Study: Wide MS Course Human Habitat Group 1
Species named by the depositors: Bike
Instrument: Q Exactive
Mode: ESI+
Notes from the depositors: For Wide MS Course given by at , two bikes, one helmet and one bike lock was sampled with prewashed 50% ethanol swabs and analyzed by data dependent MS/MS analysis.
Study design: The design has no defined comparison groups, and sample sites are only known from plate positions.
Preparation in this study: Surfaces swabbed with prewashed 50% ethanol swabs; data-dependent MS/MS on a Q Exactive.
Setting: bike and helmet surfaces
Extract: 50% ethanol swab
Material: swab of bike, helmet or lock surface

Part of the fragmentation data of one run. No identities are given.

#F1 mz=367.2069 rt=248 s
mz,intensity
79.0548,49
81.0704,76
83.0497,35
85.0653,47
91.0556,50
93.0703,97
95.0495,50
95.0859,100
97.0651,51
99.0444,92
105.0714,74
106.0655,41
107.0858,88
109.0651,63
109.1014,57
111.0807,38
117.0715,36
119.0857,74
121.1013,74
123.0805,54
125.0962,44
131.0856,53
133.1012,72
135.0804,46
137.0961,35
143.0881,38
145.1012,64
147.1167,55
149.0981,39
151.1137,35
153.0931,36
157.1012,40
159.1166,40
161.0961,35
165.0909,42
367.2109,55

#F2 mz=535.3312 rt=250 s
mz,intensity
81.0704,11
83.0496,9
85.0653,8
93.0702,12
95.0495,10
95.0859,13
97.0651,10
99.0444,13
105.0701,9
107.0858,16
109.0650,13
109.1016,9
111.0807,8
119.0857,11
121.0650,8
121.1012,10
123.0805,13
125.0961,16
127.0756,7
133.1011,12
135.0803,11
137.0596,7
145.1010,9
147.0805,7
147.1165,8
149.0960,9
153.0905,7
157.1010,6
159.1168,7
161.0960,8
163.1115,7
165.0906,6
335.1823,8
477.2831,8
517.3208,6
535.3277,100

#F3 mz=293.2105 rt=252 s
mz,intensity
81.0704,84
83.0497,37
85.0653,51
93.0703,93
95.0495,100
95.0859,96
99.0444,50
99.0808,58
105.0714,56
106.9987,64
107.0858,98
109.0651,50
109.1014,84
111.0806,44
119.0856,63
121.1013,65
123.0806,63
125.0977,54
127.1117,45
131.0855,41
133.1012,59
135.0822,46
135.1167,41
145.1011,45
147.1168,52
149.0961,53
151.1116,72
159.1190,55
165.1273,61
173.0451,42
177.0545,79
259.1696,43
275.1693,37
275.2049,51
277.1486,66
277.1842,50

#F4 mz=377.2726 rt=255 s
mz,intensity
81.0704,60
85.0653,57
91.0557,35
93.0703,76
95.0496,36
95.0859,76
97.0662,35
99.0444,60
105.0702,48
107.0858,80
109.0663,65
109.1014,59
111.0807,38
119.0857,61
121.1028,66
123.0806,63
125.0962,100
127.0754,41
127.1118,50
131.0855,42
133.1012,60
135.0804,49
135.1185,35
143.0856,35
145.0648,33
145.1012,52
147.1168,56
149.0980,45
151.1116,33
155.1064,44
159.1167,44
163.1115,38
171.1191,38
173.1323,41
189.1273,37
209.1201,41

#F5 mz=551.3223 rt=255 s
mz,intensity
79.0548,23
81.0704,34
83.0497,30
83.0860,22
85.0653,24
91.0557,22
93.0703,39
95.0496,38
95.0861,40
97.0653,23
97.1015,21
99.0444,46
105.0703,26
107.0858,47
109.0651,37
109.1015,28
111.0807,27
119.0857,28
121.0650,22
121.1013,27
123.0821,31
125.0962,53
131.0856,28
133.1011,33
135.0804,34
137.0979,21
145.1012,30
149.0961,25
153.0911,22
163.1119,20
165.0908,25
189.1145,30
227.1271,28
251.1295,29
335.1824,59
551.3182,100

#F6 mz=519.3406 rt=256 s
mz,intensity
79.0548,6
81.0712,11
83.0497,9
83.0869,6
85.0653,8
93.0703,15
95.0496,11
95.0859,14
97.0662,8
97.1027,6
99.0444,17
105.0714,8
107.0871,17
109.0651,12
109.1015,10
111.0807,10
119.0857,11
121.0650,7
121.1029,11
123.0821,10
125.0962,17
131.0872,9
133.1012,11
135.0804,8
135.1168,7
145.1012,10
147.1168,8
149.0961,11
151.1140,6
153.0932,7
157.1035,6
159.1191,8
163.1140,6
165.0908,6
447.3555,6
519.3377,100

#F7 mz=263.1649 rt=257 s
mz,intensity
79.0555,33
81.0704,65
91.0547,48
93.0703,62
95.0496,47
95.0859,77
97.0663,32
99.0445,67
105.0702,50
107.0858,56
109.0650,42
109.1015,43
117.0715,30
119.0857,43
121.1013,54
123.0443,37
123.0806,33
131.0855,38
133.0648,48
133.1012,50
135.0805,37
135.1169,34
143.0854,31
145.1011,47
147.0805,30
147.1169,37
149.0980,34
151.0753,69
159.1168,34
163.1116,100
193.0859,70
205.1253,38
245.1205,41
245.1535,47
247.1691,42
263.1684,88

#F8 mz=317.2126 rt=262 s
mz,intensity
81.0704,49
85.0653,25
91.0547,22
93.0704,63
95.0860,63
99.0445,21
105.0702,37
107.0858,53
109.0651,24
109.1027,46
111.0807,32
119.0857,42
121.1028,34
123.0805,23
123.1185,21
125.0963,21
131.0856,34
133.1029,43
135.0804,20
135.1184,25
143.0875,24
145.1010,35
147.1168,32
149.0961,30
157.1010,26
159.1167,35
171.1168,24
173.1325,25
271.1751,25
271.2103,38
273.1893,32
281.1590,22
299.1694,54
299.2068,65
301.1850,21
317.2166,100

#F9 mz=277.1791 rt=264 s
mz,intensity
81.0704,33
85.0653,13
91.0556,18
93.0703,34
95.0859,37
99.0444,22
105.0701,24
107.0858,33
109.0650,25
109.1014,27
119.0857,25
121.1013,30
123.0805,15
125.0961,30
131.0508,14
131.0856,15
133.1012,24
135.1168,23
137.0960,12
143.0855,12
145.1011,20
147.1168,17
149.1323,25
157.1010,15
159.1167,23
161.1346,14
163.1118,12
171.1378,18
173.1323,13
201.1271,12
259.1375,12
259.1734,16
259.2095,12
261.1116,12
261.1891,15
277.1822,100

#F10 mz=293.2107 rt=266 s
mz,intensity
81.0704,90
85.0653,39
91.0546,38
93.0703,84
95.0495,40
95.0859,100
97.0651,34
99.0444,52
99.0807,43
105.0701,51
107.0858,92
109.0651,45
109.1014,66
111.0807,39
117.0714,36
119.0856,67
121.1013,76
123.0806,55
123.1169,34
125.0961,72
131.0854,44
133.1012,59
135.0804,43
135.1168,55
137.0960,40
145.0647,34
145.1012,47
147.1166,53
149.0960,43
149.1324,33
151.1137,48
159.1168,47
259.1702,35
275.2047,50
277.1846,54
277.2204,59

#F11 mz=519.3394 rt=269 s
mz,intensity
81.0705,12
83.0497,6
85.0653,7
91.0545,7
93.0703,13
95.0496,9
95.0860,15
97.0649,6
97.1017,6
99.0444,12
105.0702,9
107.0858,14
109.0652,11
109.1014,12
111.0807,7
119.0858,10
121.0650,5
121.1014,12
123.0806,10
125.0962,15
131.0855,6
133.1011,9
135.0804,6
135.1169,7
145.1012,9
147.0802,5
147.1169,9
149.0961,8
153.0912,7
157.1010,6
159.1166,7
163.1116,6
167.1066,5
171.1186,5
461.2924,6
519.3380,100

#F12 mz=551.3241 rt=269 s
mz,intensity
79.0555,35
81.0704,55
83.0505,38
83.0869,28
85.0655,39
91.0557,44
93.0703,69
95.0495,59
95.0860,66
97.0652,41
97.1017,43
99.0445,66
105.0702,42
107.0871,64
109.0651,56
109.1014,47
111.0808,35
119.0857,48
121.0649,29
121.1028,46
123.0806,53
125.0962,83
127.0754,32
131.0856,35
133.1011,39
135.0805,44
145.1011,34
149.0963,38
153.0912,31
159.1167,38
161.0961,30
163.1115,30
165.0908,36
189.1146,27
227.1311,35
551.3189,100

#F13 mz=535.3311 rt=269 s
mz,intensity
81.0704,14
83.0497,8
83.0860,10
85.0654,8
91.0548,9
93.0703,16
95.0496,11
95.0860,18
97.0653,9
97.1016,12
99.0444,11
105.0702,10
107.0858,21
109.0649,13
109.1014,14
111.0807,8
119.0857,14
121.1013,12
123.0807,12
125.0962,25
131.0858,11
133.1011,12
135.0805,12
135.1170,8
145.1011,10
147.1163,8
149.0962,12
159.1170,10
163.1116,8
165.0910,8
184.0732,13
189.1130,9
227.1265,12
335.1822,9
393.2248,14
535.3269,100

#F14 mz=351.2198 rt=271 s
mz,intensity
79.0556,36
81.0704,86
85.0653,47
91.0557,49
93.0703,86
95.0496,43
95.0860,100
97.0652,34
99.0444,35
105.0702,59
107.0858,82
109.0651,52
109.1015,66
111.0807,36
117.0715,34
119.0857,64
121.1028,78
123.0821,52
125.0961,43
131.0857,50
133.1029,64
135.0804,42
135.1167,49
143.0873,33
145.1012,57
147.1166,48
149.0960,46
151.1116,35
157.1011,32
159.1190,55
163.1116,34
171.1190,37
287.2014,34
317.2156,33
333.2105,41
351.2154,84

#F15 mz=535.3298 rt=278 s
mz,intensity
79.0548,12
81.0704,23
83.0496,13
85.0654,14
91.0547,11
93.0703,20
95.0495,18
95.0859,27
97.0651,11
97.1015,12
99.0444,15
105.0702,15
107.0858,28
109.0650,18
109.1015,19
111.0809,11
119.0857,19
121.1013,19
123.0804,17
125.0961,27
131.0855,14
133.1011,18
135.0804,14
145.1012,14
147.1168,13
149.0959,16
153.0906,10
157.1022,10
159.1166,16
163.1116,12
165.0904,11
184.0732,18
189.1131,11
191.1047,12
227.1261,12
535.3275,100

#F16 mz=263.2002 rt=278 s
mz,intensity
81.0704,88
83.0861,26
91.0557,40
93.0703,62
95.0859,100
97.0652,30
99.0455,29
105.0702,51
107.0858,90
109.0651,39
109.1014,72
117.0701,46
119.0857,52
121.1012,72
123.0807,29
123.1170,50
131.0855,43
133.1011,57
135.0805,30
135.1167,56
145.1010,48
147.1167,52
149.0961,28
149.1344,38
159.1166,34
161.0982,27
161.1323,27
185.1350,31
187.1479,34
201.1667,28
245.0631,30
245.1163,32
245.1543,51
245.1897,30
247.1692,45
248.0651,44

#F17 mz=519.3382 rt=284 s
mz,intensity
81.0704,11
83.0497,6
83.0861,5
85.0654,6
91.0546,6
93.0703,12
95.0496,8
95.0859,15
97.0651,6
97.1016,6
99.0445,8
105.0703,9
107.0858,14
109.0651,9
109.1015,10
111.0807,7
119.0856,9
121.1014,10
123.0807,9
125.0963,11
131.0856,6
133.1013,10
135.0804,7
135.1169,6
143.0869,5
145.1012,8
147.1168,7
149.0960,8
151.1119,5
153.0907,5
157.1027,5
159.1166,6
161.0960,5
165.0909,5
167.1064,5
519.3344,100

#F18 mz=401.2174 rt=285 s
mz,intensity
79.0548,44
81.0704,65
83.0505,32
83.0861,100
85.0652,35
91.0547,59
93.0703,88
95.0859,81
97.1016,67
99.0444,42
101.0601,43
105.0702,54
107.0858,78
109.0651,34
109.1027,56
111.0442,54
111.0807,54
117.0700,38
119.0856,58
121.1014,60
125.0962,95
129.0548,55
129.0716,36
131.0855,49
133.1012,60
135.1184,31
143.0876,42
145.1010,48
147.1167,36
159.1168,35
169.1039,34
175.0988,41
183.1038,36
189.1145,51
201.1149,76
227.1310,33

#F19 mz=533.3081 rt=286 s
mz,intensity
79.0556,16
81.0704,31
83.0505,15
83.0861,17
85.0662,16
91.0556,16
93.0713,26
95.0495,18
95.0860,40
97.0652,16
97.1015,24
99.0445,22
105.0702,14
107.0858,35
109.0650,19
109.1015,25
111.0807,14
119.0857,20
121.1013,22
123.0805,19
125.0962,37
131.0855,15
133.1028,23
135.0807,19
135.1168,15
145.1012,19
147.1168,16
149.0960,16
153.0911,16
175.1142,13
189.1143,17
191.1078,14
193.1240,14
227.1310,32
245.1422,22
533.3088,100

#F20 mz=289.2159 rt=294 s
mz,intensity
81.0704,43
83.0861,19
85.0653,25
88.0762,26
93.0703,36
95.0859,60
105.0702,35
106.0866,51
107.0854,33
109.1014,44
119.0857,34
121.1013,55
123.0807,22
123.1170,21
133.1012,39
135.1169,25
145.1011,38
147.1166,27
149.0960,19
149.1325,21
157.1012,21
159.1167,27
161.1323,25
171.1165,20
173.1326,22
187.1481,23
225.1635,21
233.1537,19
243.2103,39
245.1900,29
271.1351,19
271.1717,42
271.2077,30
273.1508,45
273.1869,41
289.2186,100

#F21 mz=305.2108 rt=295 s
mz,intensity
81.0704,82
83.0861,29
85.0653,30
93.0703,57
95.0496,54
95.0860,91
97.0662,29
105.0702,48
107.0858,77
109.0652,28
109.1015,73
119.0857,59
121.1013,70
123.0806,39
123.1169,38
131.0857,34
133.1012,52
135.0805,28
135.1168,46
145.1012,48
147.1166,42
149.1324,30
151.1119,27
159.1169,40
161.1326,35
163.1140,31
173.1348,29
185.1324,27
207.9883,41
259.2058,28
287.1693,31
287.2051,80
288.2071,29
289.1857,53
289.2206,50
305.2153,100

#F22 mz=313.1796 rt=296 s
mz,intensity
79.0548,29
81.0341,46
81.0704,82
83.0861,35
91.0547,40
93.0703,56
95.0495,43
95.0859,100
97.0652,24
97.1016,28
105.0702,42
107.0858,53
109.1015,65
117.0702,20
119.0857,42
121.1013,56
123.1170,42
125.0962,31
131.0855,33
133.1012,39
135.1168,37
137.1326,20
143.0880,24
145.1011,28
147.1167,33
149.0598,54
149.0960,23
149.1324,23
157.1037,25
159.1169,22
267.1739,39
277.2163,35
295.1693,56
295.2284,43
297.1530,39
297.1901,41

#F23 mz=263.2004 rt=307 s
mz,intensity
81.0704,55
85.0653,22
91.0546,16
93.0703,56
95.0859,100
99.0809,17
105.0702,39
107.0858,45
109.0663,17
109.1014,45
113.0963,83
119.0857,46
121.1028,49
123.1169,21
131.0855,26
133.1012,31
135.0804,17
135.1167,31
137.0960,18
145.1011,50
147.0805,16
147.1167,54
149.0964,16
149.1325,20
159.1166,22
161.1324,29
171.1189,18
187.1479,78
195.1014,32
203.1792,16
217.1590,17
217.1982,21
227.1791,18
245.1572,33
245.1937,25
247.1693,23

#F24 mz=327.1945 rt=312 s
mz,intensity
81.0704,48
83.0861,25
85.0653,12
91.0547,16
93.0703,30
95.0860,70
97.1016,22
98.9846,21
105.0702,18
107.0858,32
109.1014,50
111.0808,12
119.0493,13
119.0857,21
121.1013,35
123.1169,29
125.0963,18
131.0855,12
133.1012,24
135.1169,23
137.1325,15
147.1169,18
149.0598,25
149.1325,17
157.1011,13
159.1168,14
163.0753,32
267.1784,15
281.1893,23
283.2100,13
291.2362,12
293.2159,12
309.1851,100
310.1874,28
311.1699,28
311.2055,27

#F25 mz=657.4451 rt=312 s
mz,intensity
79.0556,33
81.0705,72
83.0497,31
83.0862,37
93.0704,65
95.0496,31
95.0860,99
97.0652,33
97.1026,43
99.0445,30
101.0601,77
105.0714,41
107.0858,100
109.0651,46
109.1015,96
111.0807,38
119.0858,57
121.1014,64
123.0807,45
123.1186,36
125.0962,77
133.1012,52
135.0804,40
135.1168,38
137.1342,47
145.1010,44
147.1167,43
149.0981,39
151.1115,37
161.0961,29
163.1138,33
175.1143,30
189.1145,40
227.1308,49
259.1696,38
447.3545,30

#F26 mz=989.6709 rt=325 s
mz,intensity
98.9846,3
120.9662,38
233.0910,40
234.0947,3
345.2162,100
346.2194,18

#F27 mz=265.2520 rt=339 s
mz,intensity
79.0548,16
81.0704,79
83.0861,79
85.0289,23
85.0652,12
85.1017,17
93.0704,34
95.0859,100
96.0895,9
97.0663,18
97.1016,79
98.9846,38
99.0444,14
99.0807,10
107.0858,35
109.1014,71
111.0806,16
111.1171,35
113.0612,11
121.1013,61
123.1169,34
125.0977,14
135.1169,62
136.1220,8
137.1325,15
139.1134,12
149.1324,39
151.1499,15
153.1272,9
163.1481,22
165.1635,12
177.1635,12
191.1796,10
211.1483,9
247.2418,68
248.2493,17

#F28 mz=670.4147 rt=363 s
mz,intensity
110.0716,3
545.3230,4
545.4020,100
546.4053,38
547.4084,5
589.4283,11
590.4318,14

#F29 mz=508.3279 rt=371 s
mz,intensity
85.0773,3
89.0601,6
383.3129,100
384.3158,28
427.3388,14
428.3434,15
463.2757,4

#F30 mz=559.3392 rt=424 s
mz,intensity
127.0228,6
128.9244,6
149.0980,6
204.9547,9
222.9645,68
223.9713,8
278.9986,6
279.0269,100
280.0302,9
281.0276,7
335.0891,16

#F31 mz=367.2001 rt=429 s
mz,intensity
85.0774,25
90.9780,8
98.9846,64
110.0724,4
124.9377,52
142.9490,11
166.1890,3
174.8971,4
255.0774,26
327.1977,4
367.1984,100

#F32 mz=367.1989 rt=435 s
mz,intensity
85.0773,17
90.9776,10
98.9847,49
118.9916,3
124.9375,35
130.9833,3
142.9497,14
152.1508,3
158.9662,6
255.0737,27
264.9056,3
292.0388,4
303.2354,5
327.1975,5
327.2327,7
367.1987,100

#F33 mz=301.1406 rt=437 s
mz,intensity
80.9487,7
83.0616,7
95.0870,7
101.8510,5
109.0776,10
110.0722,8
112.0881,9
124.0882,8
136.0888,7
159.0679,7
207.0995,8
233.0781,9
240.2322,100
241.2386,30

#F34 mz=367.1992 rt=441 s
mz,intensity
85.0774,20
90.9780,13
91.9272,3
98.9845,35
109.1026,3
124.9377,45
142.9491,5
255.0741,23
284.2599,3
327.2363,12
367.1993,100

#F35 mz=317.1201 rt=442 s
mz,intensity
80.9484,25
82.9463,11
90.9781,8
109.0780,2
110.0726,2
112.0879,2
317.1202,100

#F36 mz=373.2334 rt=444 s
mz,intensity
90.9771,73
124.0883,3
297.3288,4
327.2263,100
328.2298,24
373.2380,23

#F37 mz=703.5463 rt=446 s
mz,intensity
85.1028,4
90.9777,7
95.0866,8
113.0607,6
153.0531,4
158.9651,14
226.9548,19
356.8983,4
362.9303,4
388.2513,4
425.3311,4
447.3152,20
448.3177,5
551.5146,4
573.4968,6
703.5453,100

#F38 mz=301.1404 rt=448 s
mz,intensity
80.9489,6
82.0666,6
110.0727,10
117.0571,4
133.1023,5
136.0884,5
151.0994,6
192.1276,5
203.9706,5
240.2319,100
241.2387,22
243.1158,5
261.0741,5

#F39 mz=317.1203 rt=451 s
mz,intensity
80.9484,22
82.9463,9
90.9779,12
112.0880,2
113.0610,3
121.0663,2
156.1749,2
205.1578,2
255.0630,2
317.1203,100

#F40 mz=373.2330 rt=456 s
mz,intensity
90.9771,63
200.9017,4
327.1922,6
327.2264,100
328.2297,27
373.2384,22
